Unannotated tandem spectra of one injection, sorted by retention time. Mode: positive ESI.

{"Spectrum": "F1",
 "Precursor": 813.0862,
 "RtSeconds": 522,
 "peakList": [[87.0472,11],[99.0819,10],[115.0783,14],[117.0895,21],[157.1062,17],[176.1372,9],[186.1253,13],[233.1761,19],[273.1890,14],[337.1044,28],[365.1351,19],[389.2569,9],[429.2830,11],[431.2430,10],[497.3184,9],[498.3293,11],[505.3447,11],[563.3660,11],[641.4257,11],[679.4667,12],[737.5077,9],[749.1437,11],[771.3018,9],[805.0676,13],[809.4655,57],[809.5562,27],[810.4687,40],[810.5596,10],[810.5984,21],[810.6496,12],[811.1029,19],[811.4913,13],[811.5663,19],[813.0850,100]]}

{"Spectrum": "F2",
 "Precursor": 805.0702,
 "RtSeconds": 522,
 "peakList": [[99.0789,19],[101.0739,18],[101.0969,20],[108.0852,12],[115.0746,16],[117.0898,100],[131.0387,15],[157.1032,12],[159.1430,12],[166.1262,11],[175.1329,62],[176.1335,24],[186.1254,49],[187.1263,12],[215.1462,43],[233.1743,61],[244.1651,58],[273.1892,34],[330.1968,11],[337.1017,11],[355.0320,19],[360.2617,12],[365.1341,11],[371.2458,11],[389.2532,23],[506.3381,11],[560.9299,13],[561.3589,16],[633.4509,19],[679.4207,13],[801.5527,35],[802.5787,31],[803.2210,13],[803.4643,13],[803.5359,34],[803.5635,39]]}

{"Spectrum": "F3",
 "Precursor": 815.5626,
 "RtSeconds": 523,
 "peakList": [[87.0445,2],[99.0818,2],[115.0744,2],[117.0898,3],[159.1442,1],[175.1318,3],[215.1448,3],[233.1729,4],[234.1760,1],[261.0042,1],[331.2191,1],[337.0139,1],[337.1079,2],[355.0363,3],[389.2648,2],[447.2833,2],[487.3300,1],[496.3339,1],[497.3258,3],[498.3287,2],[505.3372,2],[506.3412,1],[563.3801,2],[639.3439,1],[679.4626,1],[725.4166,1],[727.4468,2],[737.5099,2],[795.5328,1],[804.5661,3],[805.5799,1],[812.0989,2],[812.5787,3],[813.0842,19],[813.5884,18],[815.5625,100]]}

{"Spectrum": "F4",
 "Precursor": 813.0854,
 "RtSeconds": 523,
 "peakList": [[101.0967,9],[117.0905,24],[157.1252,15],[166.1017,9],[175.1300,23],[186.1243,19],[233.1794,13],[234.1793,7],[244.1677,21],[279.0887,8],[299.2659,6],[302.2072,8],[337.1056,18],[353.0126,8],[355.0257,13],[365.1389,7],[389.2548,13],[447.2924,10],[497.3240,18],[498.3224,17],[505.3209,8],[563.3706,16],[603.4094,7],[621.4269,10],[679.4417,7],[727.4160,6],[805.0718,6],[809.2200,6],[809.4639,18],[809.5553,6],[810.5129,8],[810.6074,14],[811.1069,7],[811.4930,9],[811.5779,8],[813.0822,100]]}

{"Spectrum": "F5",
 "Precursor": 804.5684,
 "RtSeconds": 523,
 "peakList": [[81.0336,11],[101.0948,12],[115.0757,18],[117.0901,100],[175.1316,25],[176.1340,11],[186.1240,46],[191.0342,11],[215.1450,36],[216.1513,9],[233.1754,32],[235.0198,12],[244.1655,16],[265.0330,14],[273.1889,28],[281.0256,16],[291.2110,12],[302.2121,15],[309.0221,29],[331.2315,14],[337.0229,11],[355.0278,81],[389.2461,13],[390.2482,11],[447.2899,14],[541.2396,14],[545.3674,14],[563.3790,17],[621.4192,21],[633.4523,10],[745.1538,12],[796.5536,14],[800.5828,10],[801.5059,10],[801.5483,25],[801.6041,14]]}

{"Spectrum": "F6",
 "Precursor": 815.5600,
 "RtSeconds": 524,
 "peakList": [[81.0313,2],[87.0441,1],[101.0941,2],[117.0908,4],[175.1357,3],[186.1147,1],[219.0308,1],[233.1738,3],[244.1617,2],[273.1876,1],[291.2158,1],[302.2124,1],[309.0312,1],[331.2226,1],[331.7283,1],[355.0262,4],[503.3206,1],[505.3271,1],[537.2767,1],[554.3941,1],[561.3506,1],[563.3864,1],[621.4198,3],[639.3301,1],[679.4697,2],[727.4281,2],[737.5065,2],[793.5307,1],[795.5480,1],[805.0844,1],[812.0823,1],[812.5724,1],[813.0841,14],[813.5847,14],[815.5627,100]]}

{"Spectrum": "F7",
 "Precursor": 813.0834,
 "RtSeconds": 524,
 "peakList": [[81.0303,8],[87.0415,8],[99.0792,14],[101.0948,11],[117.0911,40],[175.1324,17],[186.1218,13],[215.1425,7],[233.1751,13],[244.1633,7],[267.1778,8],[273.1829,21],[331.2083,10],[331.7323,7],[355.0289,18],[389.2504,9],[447.2999,13],[505.3322,10],[506.3331,8],[563.3790,16],[621.4160,20],[679.4633,22],[735.4868,11],[737.4891,9],[795.5421,9],[796.5615,9],[804.5806,12],[805.0697,13],[809.4692,12],[809.5734,10],[810.4682,10],[810.5879,10],[811.1147,14],[811.4734,8],[811.5331,12],[813.0838,100]]}

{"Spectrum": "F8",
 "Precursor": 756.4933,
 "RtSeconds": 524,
 "peakList": [[87.0438,28],[101.0958,3],[115.0748,2],[117.0868,3],[165.0855,2],[175.1300,2],[184.0698,3],[200.1195,9],[203.1258,8],[229.1469,4],[258.1606,4],[262.1682,2],[287.1853,4],[337.1052,13],[341.1995,4],[365.1312,2],[376.9930,3],[404.7693,2],[410.3552,3],[417.2502,5],[429.2840,2],[445.2368,2],[457.2820,3],[487.3321,2],[495.3250,3],[506.1820,2],[704.4572,3],[733.4908,6],[733.9892,5],[743.4656,2],[752.5287,3],[753.4490,3],[753.5389,5],[754.0151,42],[754.5136,31],[756.4930,100]]}

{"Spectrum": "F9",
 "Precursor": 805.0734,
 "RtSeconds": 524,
 "peakList": [[81.0311,21],[87.0434,10],[99.0802,22],[101.0951,23],[115.0739,14],[117.0908,100],[118.0942,14],[157.1030,11],[157.1235,13],[175.1324,63],[176.1366,10],[186.1240,33],[215.1460,63],[233.1735,35],[244.1666,48],[264.1762,9],[273.1872,45],[291.2174,12],[302.2045,22],[328.7477,10],[331.2314,13],[331.7311,13],[340.2299,9],[349.2627,8],[355.0329,16],[360.2516,18],[389.2538,15],[447.2861,12],[505.3316,16],[563.3787,16],[621.4177,9],[679.4709,10],[737.4954,9],[795.5535,9],[801.5443,11],[803.5663,18]]}

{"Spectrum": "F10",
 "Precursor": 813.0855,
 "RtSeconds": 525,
 "peakList": [[99.0794,9],[101.0934,7],[115.0742,10],[117.0911,28],[175.1305,31],[186.1238,13],[215.1445,14],[233.1733,15],[244.1633,8],[273.1882,14],[291.2152,11],[313.2029,12],[331.2407,9],[337.1064,15],[355.0305,9],[389.2672,10],[447.2912,20],[499.3535,6],[505.3349,20],[563.3762,22],[564.3944,9],[621.4210,11],[622.4211,8],[679.4401,10],[737.4958,15],[795.5448,19],[805.0758,8],[805.5886,7],[809.5856,8],[810.6016,10],[811.1125,7],[813.0823,100]]}

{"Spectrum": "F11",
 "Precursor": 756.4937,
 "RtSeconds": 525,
 "peakList": [[81.0292,1],[87.0441,19],[99.0792,4],[101.0951,1],[115.0746,2],[117.0892,2],[153.0884,2],[157.1233,2],[175.1314,2],[200.1204,2],[203.1293,4],[258.1628,3],[264.1855,2],[273.1908,2],[287.1847,2],[337.1082,12],[338.1006,2],[365.1388,3],[445.2371,2],[475.2275,1],[562.5131,1],[591.3682,1],[598.5476,2],[707.4642,1],[733.4952,5],[733.9857,3],[734.5013,2],[752.5792,1],[753.4858,3],[753.5339,3],[753.5704,2],[753.9197,3],[754.0153,48],[754.5179,41],[754.9324,2],[756.4954,100]]}

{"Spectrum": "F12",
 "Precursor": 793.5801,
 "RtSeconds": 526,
 "peakList": [[87.0460,15],[99.0775,10],[101.0974,16],[108.0856,8],[115.0762,28],[117.0899,48],[137.1052,13],[157.1234,9],[166.1264,12],[175.1323,100],[190.9010,6],[195.1516,12],[204.1520,22],[224.1679,7],[231.1568,6],[233.1740,65],[262.1949,46],[291.2166,34],[291.7176,8],[337.1008,7],[349.2596,13],[407.3029,12],[425.3069,7],[465.3482,10],[466.3446,7],[541.3860,7],[599.4281,9],[609.5669,8],[747.4933,7],[789.5173,6],[789.5826,8],[790.5454,7],[791.5090,9],[791.5518,9],[791.5833,8],[792.0322,6]]}

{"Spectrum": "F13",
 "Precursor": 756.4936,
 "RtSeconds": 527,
 "peakList": [[81.0306,3],[87.0440,31],[101.0911,2],[113.0590,2],[184.0738,3],[203.1316,4],[204.1316,2],[229.1444,5],[233.1830,3],[249.1092,2],[261.1632,2],[287.1882,4],[316.2101,3],[337.1014,12],[338.1005,3],[365.1575,2],[417.2445,2],[476.2730,4],[517.3894,4],[533.3267,3],[591.3708,3],[704.4792,2],[704.9780,2],[707.4644,2],[710.4767,2],[710.9797,2],[733.4841,10],[733.9784,3],[734.4963,2],[753.0298,2],[753.4992,2],[753.5573,3],[754.0210,31],[754.1733,2],[754.5190,26],[756.4975,100]]}

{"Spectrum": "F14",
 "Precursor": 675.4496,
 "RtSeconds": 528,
 "peakList": [[81.0307,6],[87.0459,9],[92.9491,5],[99.0802,7],[117.0927,9],[157.1227,10],[175.1482,4],[200.1007,5],[203.1267,4],[206.1359,4],[207.1421,5],[243.1023,8],[260.1853,5],[263.2152,4],[275.2434,3],[291.2093,4],[293.1697,4],[297.2541,4],[337.1020,46],[338.1059,8],[355.2640,3],[365.1353,100],[366.1422,20],[389.2202,4],[417.2441,4],[576.3824,3],[642.6133,3],[652.4440,6],[652.9389,6],[672.4443,7],[672.5146,7],[672.9761,16],[673.3818,4],[673.4630,22],[675.4468,43]]}

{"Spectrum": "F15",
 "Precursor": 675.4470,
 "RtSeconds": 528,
 "peakList": [[99.0795,4],[101.0904,4],[117.0916,3],[145.1052,5],[149.1012,3],[157.1208,15],[175.1330,6],[195.8039,3],[206.1404,4],[229.1985,3],[235.1404,4],[235.1630,4],[243.0796,4],[273.1836,4],[293.2008,3],[333.2014,4],[337.1022,25],[338.1111,9],[343.2172,3],[357.2776,4],[365.1357,84],[366.1400,12],[371.2918,4],[389.2483,3],[401.2202,4],[417.2261,4],[429.2817,6],[652.4366,3],[652.9537,4],[655.5469,4],[671.4840,3],[672.4647,8],[672.9668,17],[673.4736,25],[675.4446,100]]}

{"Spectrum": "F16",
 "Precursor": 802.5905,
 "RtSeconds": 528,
 "peakList": [[81.0305,18],[87.0452,13],[99.0801,33],[101.0952,34],[115.0752,39],[117.0908,100],[157.1233,23],[159.1358,15],[175.1307,51],[186.1244,36],[215.1431,45],[233.1738,23],[243.1605,13],[244.1656,55],[273.1864,52],[291.2147,13],[302.2058,31],[302.7082,17],[331.2280,19],[371.2406,14],[389.2481,26],[445.2755,16],[447.2946,40],[505.3300,38],[561.3597,15],[563.3793,27],[564.3786,13],[619.4012,16],[621.4134,36],[622.4227,14],[679.4594,32],[737.5050,25],[795.5474,17],[798.5726,12],[800.5394,34],[801.0314,31]]}

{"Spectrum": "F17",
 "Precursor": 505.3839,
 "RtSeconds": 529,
 "peakList": [[101.0688,2],[109.0989,2],[127.1117,2],[138.1410,3],[185.1202,2],[190.9062,2],[200.1462,2],[205.2015,3],[207.0236,2],[207.1444,3],[211.1523,2],[212.9668,2],[219.1767,2],[234.1045,2],[235.1618,2],[247.1700,2],[279.0886,2],[279.2222,2],[305.1418,2],[311.0859,2],[337.1034,3],[365.1379,5],[366.1559,3],[419.0713,3],[459.9789,2],[469.3678,2],[471.3651,2],[472.1615,3],[486.2733,2],[502.3301,3],[502.4315,3],[503.2359,4],[503.2871,24],[503.3524,4],[503.3797,5],[505.3860,100]]}

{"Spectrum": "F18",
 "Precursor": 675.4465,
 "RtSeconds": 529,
 "peakList": [[99.0801,8],[157.1221,12],[175.1384,4],[206.1397,6],[215.1636,5],[229.2047,3],[279.2332,5],[313.2050,4],[322.2208,5],[325.2223,3],[337.1038,35],[338.1128,5],[355.2620,6],[361.2303,3],[365.1317,69],[366.1328,10],[367.1438,4],[391.2448,4],[412.3621,4],[417.2214,4],[501.3755,3],[533.3176,3],[585.3837,4],[629.4336,4],[631.4105,3],[652.4395,5],[672.4532,3],[672.4987,5],[672.9550,14],[673.3358,3],[673.3774,5],[673.4696,24],[673.5432,5],[673.7464,3],[673.9082,3],[675.4482,100]]}

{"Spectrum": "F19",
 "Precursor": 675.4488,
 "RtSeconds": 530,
 "peakList": [[87.0428,10],[99.0811,3],[105.0433,3],[109.0598,3],[133.1004,3],[161.1302,5],[173.1171,5],[177.1195,4],[215.1776,4],[232.8525,3],[237.1454,3],[275.1379,4],[286.1228,4],[337.1057,37],[338.1033,6],[357.2748,6],[358.2876,7],[365.1355,100],[366.1369,20],[376.2522,3],[391.2312,3],[403.1405,3],[412.3644,4],[450.7113,3],[467.3088,3],[485.2643,5],[503.4449,3],[518.3597,4],[627.4835,3],[631.4457,4],[652.4423,9],[672.4609,5],[672.5534,5],[672.9744,17],[673.4709,32],[675.4482,68]]}

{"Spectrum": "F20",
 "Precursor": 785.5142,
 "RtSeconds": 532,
 "peakList": [[81.0311,4],[87.0431,16],[116.0776,3],[117.0903,4],[175.1320,5],[183.0637,2],[184.0686,4],[203.1283,3],[229.1451,5],[233.1730,3],[258.1650,3],[261.1722,3],[287.6916,2],[313.1982,2],[316.7079,2],[319.1915,3],[337.1007,3],[345.2322,2],[365.1385,4],[445.2297,3],[483.3804,2],[486.2595,2],[592.3875,3],[733.4892,2],[739.5170,3],[762.5117,4],[763.0210,5],[763.5129,3],[781.5644,3],[782.4912,5],[782.5607,4],[782.8425,3],[783.0383,31],[783.1912,4],[783.5430,26],[785.5145,100]]}

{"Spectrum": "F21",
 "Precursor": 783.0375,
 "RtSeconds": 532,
 "peakList": [[87.0439,73],[101.0975,10],[117.0909,23],[133.0834,9],[133.0999,9],[139.0714,8],[175.1363,11],[184.0753,12],[203.1256,18],[229.1404,20],[319.2198,8],[330.2211,9],[337.0894,11],[337.1042,13],[360.7370,8],[365.1361,15],[398.3618,8],[424.3648,8],[426.3208,9],[444.9570,8],[533.3353,8],[559.7852,8],[762.5108,20],[763.0171,21],[763.5219,19],[777.5302,9],[779.0313,11],[779.5413,15],[779.5745,17],[779.8555,8],[780.5576,35],[780.6100,12],[781.0643,22],[781.5034,13],[781.5210,18],[783.0388,100]]}

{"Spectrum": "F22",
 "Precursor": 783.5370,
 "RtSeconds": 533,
 "peakList": [[87.0437,95],[95.0907,6],[175.1304,8],[203.1298,11],[229.1397,12],[233.1755,7],[260.2392,7],[261.1674,12],[287.1766,6],[313.1976,6],[329.1923,7],[337.1058,13],[365.1316,7],[373.2477,6],[429.2835,9],[452.2384,7],[475.2925,6],[677.4372,6],[733.4879,6],[737.5054,8],[762.4415,8],[762.5130,31],[763.0130,8],[764.1853,6],[766.4986,8],[767.0880,8],[779.5156,6],[779.5726,15],[780.5609,38],[781.0561,11],[781.5435,18],[783.5396,100]]}

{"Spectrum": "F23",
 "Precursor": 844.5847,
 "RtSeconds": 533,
 "peakList": [[87.0444,2],[99.0788,2],[101.0732,2],[117.0901,2],[175.1328,7],[215.1390,2],[215.7710,2],[233.1741,4],[244.1674,4],[273.1835,2],[302.2140,2],[302.7079,3],[331.2201,1],[337.1066,1],[365.1343,6],[401.1581,1],[409.7441,1],[420.9648,1],[505.3483,3],[563.3779,2],[565.3826,2],[623.4188,1],[677.4908,2],[679.4626,1],[777.4954,1],[815.5704,2],[837.2522,2],[840.6079,2],[840.8982,2],[841.2354,2],[841.4276,2],[841.5742,14],[841.8976,3],[842.1089,24],[842.6029,23],[844.5830,100]]}

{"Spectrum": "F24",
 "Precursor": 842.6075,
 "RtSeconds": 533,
 "peakList": [[81.0305,11],[87.0435,13],[117.0904,43],[131.0345,12],[157.1262,11],[175.1369,28],[215.1443,12],[273.1825,17],[354.2435,11],[365.1302,24],[447.2859,13],[448.3069,12],[503.3280,12],[523.6119,11],[529.3807,12],[621.4065,18],[679.4650,22],[737.4960,15],[766.5089,11],[833.5758,16],[838.5953,12],[839.2529,13],[839.5630,27],[839.6227,17],[840.1162,15],[840.3845,16],[840.5637,17],[840.6364,12],[840.6754,12],[840.9177,22],[841.0882,19],[842.6014,100]]}

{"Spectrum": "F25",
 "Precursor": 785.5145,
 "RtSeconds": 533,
 "peakList": [[81.0297,4],[87.0437,22],[88.0475,1],[117.0904,4],[145.0845,2],[175.1318,3],[185.1123,2],[200.1235,4],[203.1261,5],[229.1432,2],[255.1615,2],[258.1639,2],[316.2003,2],[316.6835,2],[319.2109,2],[329.1888,2],[342.1949,2],[417.2521,2],[445.2325,3],[475.2886,2],[707.4681,2],[719.5087,2],[733.4884,4],[762.5085,6],[762.7932,3],[763.0105,8],[763.5111,4],[765.5059,2],[781.5345,2],[782.3143,2],[782.5502,2],[782.9120,2],[783.0381,31],[783.3999,2],[783.5390,36],[785.5156,100]]}

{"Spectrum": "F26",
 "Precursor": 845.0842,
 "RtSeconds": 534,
 "peakList": [[81.0320,2],[117.0916,5],[172.0659,1],[175.1364,3],[186.1242,2],[215.1377,1],[233.1730,2],[244.1650,1],[255.1581,2],[302.2116,1],[313.2041,1],[331.2014,2],[331.2502,1],[365.1260,2],[371.2357,1],[389.2465,1],[429.2061,1],[447.2928,2],[487.3249,2],[505.3324,2],[563.3769,3],[621.4122,3],[622.4215,2],[679.4581,3],[807.9992,2],[833.5967,2],[841.0859,2],[841.2299,2],[841.5728,5],[842.1086,16],[842.5235,2],[842.6031,14],[842.9330,1],[843.1115,13],[843.5732,6],[845.0853,100]]}

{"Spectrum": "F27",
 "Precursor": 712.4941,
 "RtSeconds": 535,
 "peakList": [[81.0290,2],[87.0422,2],[93.0686,1],[115.0741,1],[117.0674,1],[117.0910,2],[125.0991,2],[157.1228,3],[158.1255,1],[194.0775,2],[204.1548,2],[205.0726,3],[206.1452,2],[215.1595,2],[223.1399,1],[225.1737,1],[233.1727,1],[234.1113,1],[234.1835,1],[239.1638,1],[246.1117,1],[254.2033,1],[309.0894,1],[309.2649,1],[357.2130,1],[365.1380,2],[366.1422,3],[413.3022,1],[445.2883,1],[550.4273,6],[551.4294,2],[680.4781,2],[694.4771,2],[695.5840,2],[709.4881,1],[712.4935,100]]}

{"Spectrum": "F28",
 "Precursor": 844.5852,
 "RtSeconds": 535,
 "peakList": [[81.0302,1],[117.0912,3],[159.1342,1],[175.1365,1],[215.1425,1],[233.1738,3],[302.2138,1],[331.2289,1],[360.2511,1],[371.2360,1],[389.2588,1],[418.7914,1],[447.2991,2],[505.3364,2],[561.3741,1],[563.3869,2],[621.4147,2],[622.4284,1],[679.4513,3],[680.4641,1],[737.5032,2],[793.5414,1],[795.5441,1],[796.5461,1],[833.5795,2],[834.1028,1],[834.5944,1],[840.6241,1],[840.9083,1],[841.2468,1],[841.5792,4],[842.0421,1],[842.1078,15],[842.2294,1],[842.6088,16],[844.5828,100]]}

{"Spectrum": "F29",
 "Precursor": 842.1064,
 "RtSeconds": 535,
 "peakList": [[81.0321,11],[99.0811,13],[101.0951,6],[115.0721,8],[117.0903,23],[175.1337,23],[215.1430,6],[233.1778,8],[244.1662,11],[273.1930,10],[291.2192,8],[331.2313,8],[360.2457,7],[389.2636,7],[418.7921,6],[447.2941,15],[505.3352,13],[561.3637,7],[563.3747,8],[564.3902,6],[621.4228,15],[622.4184,6],[679.4626,16],[737.4705,7],[737.4941,7],[738.4999,7],[795.5483,6],[832.1196,8],[833.5901,10],[834.0967,11],[838.9114,6],[839.5712,16],[839.6302,15],[840.1215,8],[840.5701,9],[842.1052,100]]}

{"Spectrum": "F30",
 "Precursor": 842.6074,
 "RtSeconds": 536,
 "peakList": [[87.0445,6],[99.0799,8],[117.0892,23],[157.1220,6],[175.1328,23],[186.1238,13],[215.1433,10],[244.1652,12],[273.1857,8],[291.2167,4],[302.2009,8],[331.2230,11],[387.2313,6],[389.2511,13],[447.2921,18],[505.3411,20],[506.3413,7],[561.3538,5],[563.3761,11],[564.3709,6],[621.4184,22],[622.4243,7],[679.4649,10],[680.4711,6],[737.4977,18],[738.5076,5],[795.5386,9],[834.0919,7],[839.5761,9],[839.6266,16],[840.1290,4],[840.5731,5],[840.6234,7],[840.8945,5],[841.1003,12],[842.6063,100]]}

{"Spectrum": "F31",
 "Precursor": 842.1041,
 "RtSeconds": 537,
 "peakList": [[99.0806,6],[101.0957,6],[117.0906,31],[157.1217,8],[175.1297,9],[215.1464,5],[233.1755,11],[270.7024,7],[273.1873,10],[302.2087,12],[331.2134,7],[365.1411,5],[389.2533,18],[429.2791,5],[445.2830,5],[447.2948,18],[505.3366,22],[506.3460,6],[561.3620,5],[563.3768,18],[564.3800,6],[621.4207,21],[622.4243,5],[679.4169,5],[679.4551,12],[680.4641,10],[737.5065,14],[738.5038,7],[795.5441,18],[796.5585,7],[833.5925,9],[834.0994,7],[839.5784,12],[839.6226,14],[840.1310,7],[842.1082,100]]}

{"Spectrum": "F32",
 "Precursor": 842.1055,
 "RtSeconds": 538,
 "peakList": [[99.0800,7],[117.0897,16],[157.1206,6],[175.1303,16],[186.1250,8],[233.1745,12],[273.1869,11],[302.2063,5],[313.1978,10],[331.2097,9],[332.2192,5],[357.7694,4],[365.1351,6],[389.2493,10],[447.2867,16],[448.3014,5],[505.3302,17],[506.3374,6],[561.3655,5],[563.3766,15],[564.3723,6],[621.4196,15],[622.4243,8],[679.4561,15],[680.4573,8],[737.5056,19],[738.5005,6],[795.5513,10],[796.5414,5],[833.5858,5],[839.5801,5],[839.6285,12],[840.1226,12],[840.2761,5],[842.1025,100]]}

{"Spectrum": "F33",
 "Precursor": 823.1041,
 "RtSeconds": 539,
 "peakList": [[87.0427,27],[99.0797,9],[101.0951,20],[108.0881,12],[115.0749,36],[117.0910,100],[137.1040,8],[157.1243,21],[159.1396,11],[166.1292,21],[175.1308,47],[186.1227,7],[195.1502,9],[203.1271,6],[204.1519,29],[233.1747,75],[234.1807,9],[258.1636,8],[262.1989,30],[291.2138,24],[291.7193,8],[292.2149,7],[320.2411,9],[329.2031,6],[329.2448,6],[349.2532,13],[407.2982,7],[425.3042,10],[438.2867,8],[447.2893,7],[541.3865,7],[764.5102,7],[819.5895,11],[820.5593,16],[821.5391,15],[821.5963,10]]}

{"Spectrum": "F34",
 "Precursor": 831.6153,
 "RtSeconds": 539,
 "peakList": [[87.0415,16],[99.0794,30],[101.0953,33],[115.0741,27],[117.0904,100],[157.1041,20],[157.1202,27],[175.1311,51],[186.1227,39],[215.1435,40],[233.1729,23],[235.1601,19],[243.1576,15],[244.1661,82],[273.1873,65],[291.2148,18],[302.2076,49],[331.2276,28],[331.7267,14],[360.2495,33],[389.2521,37],[390.2514,14],[445.2758,19],[447.2945,42],[448.2942,14],[505.3351,36],[563.3832,33],[621.4210,35],[622.4260,13],[679.4575,38],[737.4981,45],[795.5369,23],[828.5537,20],[829.0575,13],[829.5586,64],[830.0566,55]]}

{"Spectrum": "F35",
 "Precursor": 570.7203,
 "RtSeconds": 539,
 "peakList": [[99.0809,4],[117.0930,4],[186.1269,5],[215.1507,6],[244.1820,4],[248.1640,6],[261.1094,6],[261.1342,6],[282.2779,7],[283.2797,25],[284.2832,10],[300.3045,9],[302.2184,6],[310.3118,10],[311.3206,16],[312.3101,11],[357.2021,4],[380.7491,4],[389.2497,5],[395.3564,4],[420.1145,4],[447.2859,7],[469.3166,4],[503.3257,5],[563.3843,10],[565.3713,4],[567.4297,4],[567.5102,6],[567.5763,25],[568.2673,4],[568.4489,4],[568.5764,14],[570.7186,100]]}

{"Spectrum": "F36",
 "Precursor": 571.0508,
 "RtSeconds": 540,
 "peakList": [[81.0322,6],[87.0432,8],[117.0891,6],[157.0995,8],[175.1420,4],[186.1249,7],[248.8380,4],[282.2753,7],[283.2870,16],[284.2908,6],[286.8604,6],[300.3067,5],[301.3137,7],[310.3119,4],[311.3164,6],[312.3177,12],[313.3165,4],[319.1839,5],[329.3588,4],[351.2252,4],[371.2238,5],[447.3087,5],[563.3823,5],[567.5700,14],[568.5674,15],[568.8564,6],[571.0545,100]]}

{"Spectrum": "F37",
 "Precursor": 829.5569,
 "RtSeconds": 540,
 "peakList": [[81.0301,14],[87.0464,21],[99.0783,20],[115.0750,32],[117.0904,66],[157.1222,37],[175.1323,49],[186.1239,29],[215.1427,18],[233.1759,41],[244.1660,28],[273.1914,14],[291.2128,9],[302.2064,21],[331.2248,18],[360.2454,14],[389.2551,31],[447.2954,37],[503.3189,11],[505.3338,42],[506.3385,9],[561.3666,9],[563.3742,36],[564.3766,10],[621.4277,26],[622.4080,16],[679.4580,26],[737.5056,32],[738.5159,13],[795.5441,18],[796.5444,12],[806.5607,15],[807.0587,10],[827.0853,23],[827.5792,24],[829.5595,100]]}

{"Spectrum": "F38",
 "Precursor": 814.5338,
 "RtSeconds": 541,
 "peakList": [[81.0287,2],[87.0436,18],[99.0829,4],[115.0729,3],[117.0889,7],[145.0859,3],[157.1246,3],[175.1338,3],[199.1722,3],[203.1278,5],[229.1403,5],[233.1758,2],[255.1557,4],[267.1755,3],[299.1288,2],[335.1796,2],[337.1010,3],[365.1408,6],[409.2622,2],[438.2848,4],[525.3569,2],[533.3286,4],[545.3615,3],[649.4917,3],[652.5627,3],[763.0281,3],[791.5281,6],[792.0392,4],[810.5841,5],[811.0772,2],[811.5649,5],[811.6300,3],[812.0640,28],[812.4870,2],[812.5610,33],[814.5336,100]]}

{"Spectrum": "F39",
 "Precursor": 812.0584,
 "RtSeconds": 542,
 "peakList": [[87.0443,61],[99.0791,7],[108.0885,8],[115.0751,12],[117.0893,13],[175.1364,10],[287.1802,11],[313.7437,6],[337.1029,8],[485.8367,6],[485.9270,9],[554.3735,7],[563.3925,5],[632.5598,7],[643.5270,6],[652.5983,8],[733.4811,6],[751.5052,6],[768.5333,6],[791.5288,33],[792.0428,29],[792.5460,7],[793.0311,9],[793.5506,6],[808.0444,6],[808.5465,7],[808.5787,6],[809.0365,7],[809.5840,25],[810.0787,13],[810.5535,8],[812.0576,100]]}

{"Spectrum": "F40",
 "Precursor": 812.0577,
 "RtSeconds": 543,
 "peakList": [[87.0441,78],[88.0476,8],[117.0880,10],[145.0823,7],[175.1327,6],[203.1301,12],[233.1721,11],[260.2301,5],[291.2167,5],[319.2151,5],[355.2437,5],[359.2026,6],[365.1401,5],[417.2439,4],[467.3256,5],[563.3877,4],[634.5922,6],[635.5842,5],[647.3871,5],[727.9781,6],[734.9827,4],[791.5236,20],[792.0338,14],[792.5347,16],[793.0413,7],[808.0380,4],[808.5538,5],[809.5889,24],[810.0849,21],[810.4839,6],[812.0573,100]]}

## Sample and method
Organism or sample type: Homo sapiens
Instrument: maXis
Sample: material: feces
Title: Danone fermentation study
